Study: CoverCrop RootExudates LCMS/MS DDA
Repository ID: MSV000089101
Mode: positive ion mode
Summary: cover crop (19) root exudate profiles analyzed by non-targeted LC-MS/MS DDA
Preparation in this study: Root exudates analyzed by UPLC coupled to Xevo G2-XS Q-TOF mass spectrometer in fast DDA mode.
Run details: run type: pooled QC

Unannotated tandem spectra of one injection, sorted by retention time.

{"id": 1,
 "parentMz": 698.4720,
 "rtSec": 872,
 "masses": [253.066, 271.059, 311.300, 339.339, 379.832, 393.269, 397.987, 414.196, 443.137, 449.259, 466.352, 476.306, 483.351, 485.782, 559.377, 563.377, 613.315, 634.336, 635.487, 671.453, 681.392, 698.471],
 "heights": [3, 3, 3, 6, 3, 4, 4, 4, 3, 3, 4, 3, 4, 5, 4, 3, 4, 3, 5, 4, 4, 100]}

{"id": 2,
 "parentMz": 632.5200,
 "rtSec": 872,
 "masses": [199.175, 221.100, 277.918, 297.168, 355.214, 526.340, 538.950, 601.411, 609.744, 614.934],
 "heights": [35, 27, 24, 32, 33, 28, 27, 25, 100, 31]}

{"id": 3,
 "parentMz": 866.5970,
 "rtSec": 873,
 "masses": [100.110, 435.084, 442.138, 530.303, 697.909, 866.607],
 "heights": [6, 5, 5, 6, 5, 100]}

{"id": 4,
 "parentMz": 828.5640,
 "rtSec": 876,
 "masses": [133.101, 271.167, 283.270, 283.286, 309.277, 316.133, 393.041, 398.445, 570.924, 579.535, 617.486, 755.435, 821.050, 828.557],
 "heights": [6, 6, 8, 23, 19, 6, 7, 6, 7, 6, 7, 7, 6, 100]}

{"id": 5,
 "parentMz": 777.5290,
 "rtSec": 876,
 "masses": [311.297, 343.270, 430.113, 452.298, 521.340, 611.387, 730.002, 738.508, 748.188, 777.535],
 "heights": [18, 7, 15, 6, 6, 12, 6, 6, 11, 100]}

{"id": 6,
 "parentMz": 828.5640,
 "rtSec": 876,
 "masses": [311.179, 375.148, 406.003, 426.243, 434.930, 491.461, 555.844, 562.130, 609.304, 801.964, 828.570],
 "heights": [6, 7, 5, 6, 5, 6, 5, 11, 6, 10, 100]}

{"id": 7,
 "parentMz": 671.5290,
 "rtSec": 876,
 "masses": [103.076, 249.163, 315.119, 323.293, 467.801, 555.923, 621.376, 653.541],
 "heights": [87, 100, 87, 92, 75, 79, 100, 75]}

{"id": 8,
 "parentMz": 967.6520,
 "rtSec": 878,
 "masses": [421.176, 545.222, 555.552, 560.052, 620.806, 786.522, 921.734, 949.747, 951.312, 967.642],
 "heights": [5, 6, 6, 5, 8, 15, 5, 9, 6, 100]}

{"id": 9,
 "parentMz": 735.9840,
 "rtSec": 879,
 "masses": [113.067, 147.110, 161.112, 167.123, 284.272, 317.156, 327.199, 334.207, 377.107, 438.797, 466.289, 532.360, 540.078, 617.525, 639.186, 685.547],
 "heights": [100, 51, 49, 73, 54, 54, 80, 44, 63, 54, 49, 71, 44, 44, 46, 49]}

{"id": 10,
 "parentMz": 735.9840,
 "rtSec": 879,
 "masses": [74.096, 222.119, 233.046, 255.224, 380.751, 386.284, 457.070, 464.324, 526.286, 651.526, 707.939, 708.485, 719.552],
 "heights": [56, 56, 78, 92, 64, 67, 53, 100, 50, 69, 58, 50, 83]}

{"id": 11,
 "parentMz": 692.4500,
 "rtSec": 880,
 "masses": [117.091, 307.080, 343.128, 413.901, 503.316, 629.527, 629.594, 658.414],
 "heights": [63, 53, 76, 79, 50, 100, 55, 47]}

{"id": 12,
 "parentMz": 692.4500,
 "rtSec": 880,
 "masses": [157.147, 169.050, 206.155, 317.323, 424.269, 450.298, 589.197, 621.419, 675.619, 692.443],
 "heights": [17, 34, 19, 17, 20, 16, 18, 55, 15, 100]}

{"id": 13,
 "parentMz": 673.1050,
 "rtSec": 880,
 "masses": [177.130, 242.193, 292.012, 334.133, 545.448, 587.422],
 "heights": [14, 55, 14, 15, 14, 100]}

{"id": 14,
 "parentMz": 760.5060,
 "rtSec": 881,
 "masses": [177.114, 224.058, 247.833, 250.914, 297.085, 355.074, 355.086, 356.069, 371.105, 373.092, 429.079, 447.124, 533.435, 641.471, 677.253, 679.933, 686.486, 687.470, 718.993, 727.501, 728.021, 760.513],
 "heights": [5, 5, 6, 5, 6, 24, 23, 5, 22, 5, 6, 5, 5, 11, 7, 5, 9, 5, 10, 5, 6, 100]}

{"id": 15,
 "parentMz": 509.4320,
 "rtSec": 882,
 "masses": [137.052, 145.099, 226.209, 254.267, 341.286, 407.789, 429.936, 468.302, 469.330],
 "heights": [57, 51, 57, 60, 51, 51, 100, 86, 63]}

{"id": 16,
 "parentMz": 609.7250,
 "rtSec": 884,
 "masses": [74.095, 305.100, 311.968, 314.953, 352.725, 355.072, 372.367, 393.070, 403.444, 411.267, 436.023, 445.386, 493.316, 549.458, 563.056, 568.486, 569.364, 595.118, 598.102, 602.907, 604.914, 607.927],
 "heights": [45, 43, 51, 100, 38, 83, 38, 38, 40, 57, 38, 51, 38, 45, 45, 51, 38, 55, 38, 40, 49, 53]}

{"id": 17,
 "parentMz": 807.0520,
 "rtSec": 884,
 "masses": [175.124, 179.113, 213.143, 228.149, 273.195, 309.291, 428.844, 603.345, 627.944, 643.428, 708.599, 709.459, 718.475, 767.166, 769.476, 804.538, 807.052],
 "heights": [2, 2, 1, 4, 2, 3, 2, 3, 2, 2, 2, 3, 1, 2, 2, 2, 100]}

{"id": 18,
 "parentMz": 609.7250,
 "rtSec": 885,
 "masses": [74.096, 85.098, 102.095, 221.105, 271.107, 282.274, 287.150, 342.308, 343.071, 355.079, 372.102, 394.791, 399.213, 430.751, 443.231, 478.137, 526.378, 536.723, 538.533, 577.504, 591.139, 602.384],
 "heights": [100, 24, 41, 33, 24, 46, 24, 33, 28, 28, 26, 58, 24, 26, 45, 25, 42, 49, 26, 25, 25, 33]}

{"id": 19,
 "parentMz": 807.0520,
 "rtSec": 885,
 "masses": [117.092, 244.195, 266.864, 344.946, 547.323, 576.873, 627.424, 682.483, 731.486, 738.080, 785.534, 795.530, 807.054],
 "heights": [3, 5, 2, 2, 1, 3, 1, 2, 2, 2, 2, 2, 100]}

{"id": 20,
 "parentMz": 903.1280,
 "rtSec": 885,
 "masses": [115.117, 206.133, 332.969, 604.528, 609.386, 622.854, 819.658, 836.318, 859.993, 865.921, 901.517, 903.121],
 "heights": [1, 1, 1, 1, 1, 1, 1, 1, 1, 1, 1, 100]}

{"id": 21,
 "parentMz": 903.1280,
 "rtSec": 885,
 "masses": [294.957, 331.126, 389.962, 433.219, 452.072, 605.910, 613.038, 659.507, 701.456, 746.589, 762.381, 776.993, 781.576, 785.503, 822.937, 825.765, 853.069, 862.962, 875.536, 876.561, 903.126],
 "heights": [1, 1, 1, 1, 1, 1, 1, 1, 1, 1, 1, 2, 3, 1, 1, 1, 1, 1, 1, 2, 100]}

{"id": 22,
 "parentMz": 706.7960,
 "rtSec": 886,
 "masses": [117.088, 257.086, 330.968, 372.100, 375.174, 447.294, 609.409, 661.399, 663.452, 664.460, 680.431],
 "heights": [62, 72, 62, 72, 72, 100, 86, 76, 69, 83, 76]}

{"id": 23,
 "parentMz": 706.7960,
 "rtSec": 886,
 "masses": [193.109, 193.160, 231.185, 289.040, 521.370, 540.247, 607.405, 640.493, 644.608, 652.630, 662.402, 663.439, 666.432, 672.114, 679.467, 693.552, 706.802],
 "heights": [18, 18, 82, 18, 17, 19, 17, 18, 19, 22, 18, 20, 17, 27, 17, 17, 100]}

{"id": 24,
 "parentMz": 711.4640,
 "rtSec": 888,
 "masses": [189.127, 291.205, 446.318, 544.277, 573.246, 667.677],
 "heights": [51, 67, 100, 46, 87, 51]}

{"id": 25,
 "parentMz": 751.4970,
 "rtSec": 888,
 "masses": [101.061, 115.117, 245.140, 281.197, 353.242, 387.221, 445.328, 464.814, 495.430, 498.123, 503.722, 528.530, 678.431, 694.769, 721.744, 725.765],
 "heights": [54, 46, 35, 32, 32, 39, 33, 40, 33, 42, 100, 35, 37, 35, 70, 32]}

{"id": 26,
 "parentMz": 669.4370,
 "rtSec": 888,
 "masses": [242.039, 287.111, 289.147, 293.243, 295.295, 402.223, 457.955, 474.792, 479.425, 499.377, 544.102, 556.406, 632.453, 651.491],
 "heights": [76, 71, 62, 53, 71, 62, 53, 65, 53, 71, 100, 91, 59, 59]}

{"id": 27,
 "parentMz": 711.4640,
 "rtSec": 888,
 "masses": [232.062, 410.959, 411.052, 457.334, 539.492, 609.481, 673.008, 692.464, 695.922, 711.468],
 "heights": [4, 3, 4, 3, 3, 3, 3, 7, 4, 100]}

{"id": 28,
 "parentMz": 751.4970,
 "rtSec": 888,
 "masses": [338.347, 491.319, 565.313, 609.329, 657.414, 693.114, 724.775],
 "heights": [57, 49, 49, 54, 100, 49, 54]}

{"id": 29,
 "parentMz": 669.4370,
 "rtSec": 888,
 "masses": [140.988, 260.964, 282.284, 368.222, 397.305, 442.060, 453.327, 499.942, 500.058, 537.325, 585.177, 603.400, 651.487],
 "heights": [46, 42, 40, 42, 36, 46, 100, 36, 44, 42, 40, 48, 60]}

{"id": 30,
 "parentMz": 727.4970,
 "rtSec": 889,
 "masses": [251.083, 281.982, 387.229, 421.045, 431.290, 445.101, 463.217, 474.447, 505.337, 563.384, 564.389, 575.245, 584.372, 588.454, 599.524, 625.478, 673.107, 680.120, 686.463, 687.424, 687.467, 727.507],
 "heights": [1, 2, 2, 2, 3, 1, 2, 1, 2, 2, 2, 2, 2, 2, 3, 1, 1, 2, 2, 1, 1, 100]}

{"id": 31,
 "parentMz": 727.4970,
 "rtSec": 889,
 "masses": [117.088, 141.906, 155.090, 217.122, 384.837, 389.250, 428.373, 473.320, 525.219, 535.897, 622.082, 623.425, 646.942, 685.435, 686.440, 687.450, 719.592, 727.499],
 "heights": [2, 2, 2, 2, 2, 3, 2, 3, 2, 3, 2, 2, 2, 4, 5, 2, 2, 100]}

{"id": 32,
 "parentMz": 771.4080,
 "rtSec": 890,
 "masses": [182.999, 209.142, 215.176, 419.036, 551.260, 613.519, 687.114, 757.754],
 "heights": [35, 61, 100, 35, 39, 50, 39, 44]}

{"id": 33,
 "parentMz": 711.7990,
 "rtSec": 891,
 "masses": [136.082, 291.098, 327.176, 549.480, 586.217, 606.499, 669.471, 671.517, 698.019, 711.802],
 "heights": [6, 7, 10, 9, 7, 6, 14, 8, 9, 100]}

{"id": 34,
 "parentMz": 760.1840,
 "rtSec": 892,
 "masses": [223.066, 224.073, 281.054, 342.018, 355.064, 356.081, 357.072, 371.084, 371.110, 372.121, 372.144, 388.131, 417.028, 429.087, 482.302, 593.301, 660.396, 704.110, 760.175],
 "heights": [18, 17, 16, 19, 70, 32, 13, 14, 29, 14, 13, 13, 15, 17, 22, 13, 25, 16, 100]}

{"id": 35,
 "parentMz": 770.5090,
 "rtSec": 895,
 "masses": [216.133, 452.986, 467.880, 486.333, 505.770, 546.365, 623.624, 725.371, 743.213, 757.114, 770.520],
 "heights": [8, 9, 12, 9, 9, 21, 12, 11, 10, 8, 100]}

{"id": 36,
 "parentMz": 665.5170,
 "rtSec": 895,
 "masses": [460.166, 523.841, 558.482, 601.232, 643.775, 648.415],
 "heights": [60, 60, 100, 51, 69, 86]}

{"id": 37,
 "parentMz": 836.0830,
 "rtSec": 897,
 "masses": [215.138, 252.199, 374.094, 390.308, 478.956, 511.836, 542.128, 542.175, 553.372, 621.437, 704.534, 754.945, 763.486, 813.214, 818.937, 819.560, 820.554, 836.076],
 "heights": [4, 9, 3, 4, 4, 4, 3, 3, 4, 12, 4, 3, 5, 4, 23, 8, 3, 100]}

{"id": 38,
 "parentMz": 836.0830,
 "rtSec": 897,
 "masses": [117.085, 227.801, 301.169, 393.993, 629.414, 666.471, 703.788, 711.800, 792.669, 836.078],
 "heights": [6, 5, 5, 8, 5, 5, 8, 5, 6, 100]}

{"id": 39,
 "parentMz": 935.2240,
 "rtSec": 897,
 "masses": [590.972, 619.546, 769.948, 880.739, 881.771, 917.726, 935.231],
 "heights": [6, 16, 9, 7, 8, 9, 100]}

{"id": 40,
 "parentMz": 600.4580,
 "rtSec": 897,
 "masses": [133.090, 151.143, 193.117, 294.269, 415.273, 553.349, 554.335],
 "heights": [100, 56, 87, 56, 62, 62, 87]}

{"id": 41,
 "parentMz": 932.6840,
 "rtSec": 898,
 "masses": [163.148, 186.195, 205.135, 291.228, 291.858, 349.263, 628.392, 681.031, 690.351, 769.635, 771.540, 856.903, 861.226, 865.051, 879.731, 896.689, 911.445, 915.609, 932.698],
 "heights": [28, 35, 35, 49, 32, 33, 26, 29, 55, 59, 39, 36, 55, 48, 100, 30, 48, 39, 96]}

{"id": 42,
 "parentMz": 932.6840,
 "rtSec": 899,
 "masses": [90.970, 96.991, 101.061, 259.998, 319.157, 468.303, 483.195, 490.421, 547.344, 549.947, 597.504, 694.421, 772.928, 774.176, 778.522, 783.553, 826.531, 870.109, 879.738, 897.547],
 "heights": [22, 24, 49, 22, 34, 37, 22, 33, 26, 27, 24, 28, 23, 43, 43, 22, 22, 23, 100, 31]}

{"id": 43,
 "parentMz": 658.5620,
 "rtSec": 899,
 "masses": [133.091, 177.120, 219.126, 221.144, 421.308, 459.284, 460.305, 490.271, 495.331, 574.732, 576.043, 594.422, 602.477, 617.847, 630.085, 645.952],
 "heights": [100, 20, 28, 24, 20, 73, 27, 33, 52, 27, 28, 35, 20, 23, 32, 23]}

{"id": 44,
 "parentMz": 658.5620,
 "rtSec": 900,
 "masses": [89.057, 89.064, 151.094, 350.878, 374.298, 435.349, 464.939, 479.044, 582.872, 612.490, 619.405, 623.446, 637.387, 638.173],
 "heights": [53, 97, 59, 53, 68, 59, 74, 100, 53, 62, 59, 65, 56, 71]}

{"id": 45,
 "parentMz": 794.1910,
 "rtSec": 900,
 "masses": [394.835, 431.304, 479.068, 567.098, 621.402, 636.979, 652.653, 682.460, 691.316, 710.604, 794.187],
 "heights": [20, 22, 24, 37, 34, 25, 37, 35, 25, 28, 100]}

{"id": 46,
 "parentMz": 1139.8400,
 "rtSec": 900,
 "masses": [711.808, 719.029, 734.116, 1099.961],
 "heights": [61, 97, 100, 61]}

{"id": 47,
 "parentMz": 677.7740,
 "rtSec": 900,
 "masses": [243.164, 371.176, 410.098, 505.020, 576.698, 582.458, 637.048, 637.384, 677.773],
 "heights": [26, 26, 30, 39, 27, 35, 32, 30, 100]}

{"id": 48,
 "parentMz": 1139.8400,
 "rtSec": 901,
 "masses": [175.860, 528.915, 819.197, 852.221, 914.740, 938.820, 1015.129, 1078.908],
 "heights": [50, 35, 37, 35, 71, 35, 100, 38]}

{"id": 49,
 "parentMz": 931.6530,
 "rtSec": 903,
 "masses": [117.088, 363.145, 448.304, 489.396, 495.474, 554.719, 617.531, 643.602, 709.863, 745.505, 764.165, 789.620, 802.551, 931.646],
 "heights": [1, 1, 1, 1, 1, 1, 1, 1, 1, 1, 1, 1, 1, 100]}

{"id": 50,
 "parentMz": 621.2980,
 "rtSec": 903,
 "masses": [125.135, 239.149, 279.231, 290.220, 380.252, 438.799, 526.835],
 "heights": [15, 18, 20, 31, 81, 100, 18]}

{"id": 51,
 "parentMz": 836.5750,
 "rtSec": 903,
 "masses": [133.982, 157.130, 255.166, 296.912, 439.712, 457.111, 464.312, 499.440, 547.443, 556.492, 559.534, 663.775, 786.030, 802.561, 836.579],
 "heights": [4, 5, 9, 4, 6, 6, 5, 9, 6, 5, 5, 13, 10, 19, 100]}

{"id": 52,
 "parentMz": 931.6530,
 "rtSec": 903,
 "masses": [117.083, 235.052, 293.211, 346.950, 475.518, 587.922, 596.355, 609.203, 623.768, 762.329, 889.945, 896.707, 931.643],
 "heights": [1, 1, 1, 1, 1, 1, 1, 1, 2, 1, 1, 1, 100]}

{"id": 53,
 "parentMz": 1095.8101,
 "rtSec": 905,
 "masses": [330.210, 339.064, 444.986, 688.414, 728.175, 781.523, 911.295, 947.629, 978.758, 1001.462, 1049.565, 1095.795],
 "heights": [4, 7, 5, 4, 5, 5, 3, 4, 3, 3, 4, 100]}

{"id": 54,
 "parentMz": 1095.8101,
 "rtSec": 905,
 "masses": [413.302, 639.727, 711.478, 724.937, 729.670, 744.276, 845.630, 871.131, 937.577, 962.291, 1076.047, 1095.801],
 "heights": [7, 5, 5, 5, 5, 5, 5, 5, 5, 5, 7, 100]}

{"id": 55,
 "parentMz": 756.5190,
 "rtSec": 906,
 "masses": [101.063, 117.090, 174.154, 245.230, 263.085, 309.283, 322.225, 338.238, 355.070, 383.098, 409.276, 448.136, 475.372, 497.276, 503.119, 520.757, 596.896, 615.390, 642.418, 656.952, 745.010, 756.527],
 "heights": [1, 2, 2, 1, 1, 2, 1, 2, 2, 2, 2, 1, 4, 1, 1, 4, 2, 1, 1, 1, 1, 100]}

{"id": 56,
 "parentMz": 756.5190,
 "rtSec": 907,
 "masses": [332.082, 341.009, 414.382, 423.177, 565.078, 672.357, 694.425, 720.982, 751.987, 756.524],
 "heights": [2, 1, 1, 1, 1, 2, 1, 2, 2, 100]}

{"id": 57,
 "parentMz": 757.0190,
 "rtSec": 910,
 "masses": [197.031, 361.190, 505.343, 627.541, 637.420, 641.916, 666.416, 712.438, 725.824, 726.172, 757.013],
 "heights": [11, 10, 16, 15, 10, 12, 12, 12, 13, 12, 100]}

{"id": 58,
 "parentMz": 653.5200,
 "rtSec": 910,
 "masses": [319.224, 386.381, 586.297, 608.344],
 "heights": [100, 88, 70, 82]}

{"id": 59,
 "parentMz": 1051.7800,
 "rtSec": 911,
 "masses": [585.460, 698.891, 712.790, 769.517, 854.443, 926.963, 1011.960, 1051.769],
 "heights": [4, 3, 3, 3, 4, 3, 6, 100]}

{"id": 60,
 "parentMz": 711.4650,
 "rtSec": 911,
 "masses": [117.084, 309.278, 371.145, 390.959, 450.230, 665.450, 673.504, 675.626, 682.457, 706.130, 711.472],
 "heights": [6, 8, 5, 6, 5, 5, 5, 5, 8, 5, 100]}

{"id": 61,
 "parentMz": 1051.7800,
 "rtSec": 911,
 "masses": [100.108, 317.146, 724.892, 730.525, 775.764, 797.104, 801.543, 835.330, 836.152, 838.321, 1020.153, 1033.102],
 "heights": [39, 93, 69, 34, 34, 100, 32, 51, 34, 32, 32, 41]}

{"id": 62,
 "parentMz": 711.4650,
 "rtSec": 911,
 "masses": [271.133, 287.120, 288.029, 305.145, 368.059, 462.195, 517.074, 530.918, 558.424, 630.948, 635.448, 669.189, 696.455, 711.468],
 "heights": [6, 4, 4, 9, 5, 4, 8, 5, 4, 4, 7, 5, 4, 100]}

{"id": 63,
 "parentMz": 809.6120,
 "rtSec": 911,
 "masses": [283.303, 400.790, 509.396, 546.787, 594.796, 647.634, 725.012, 728.979, 730.829, 742.509, 809.623],
 "heights": [2, 2, 4, 2, 3, 3, 2, 4, 3, 3, 100]}
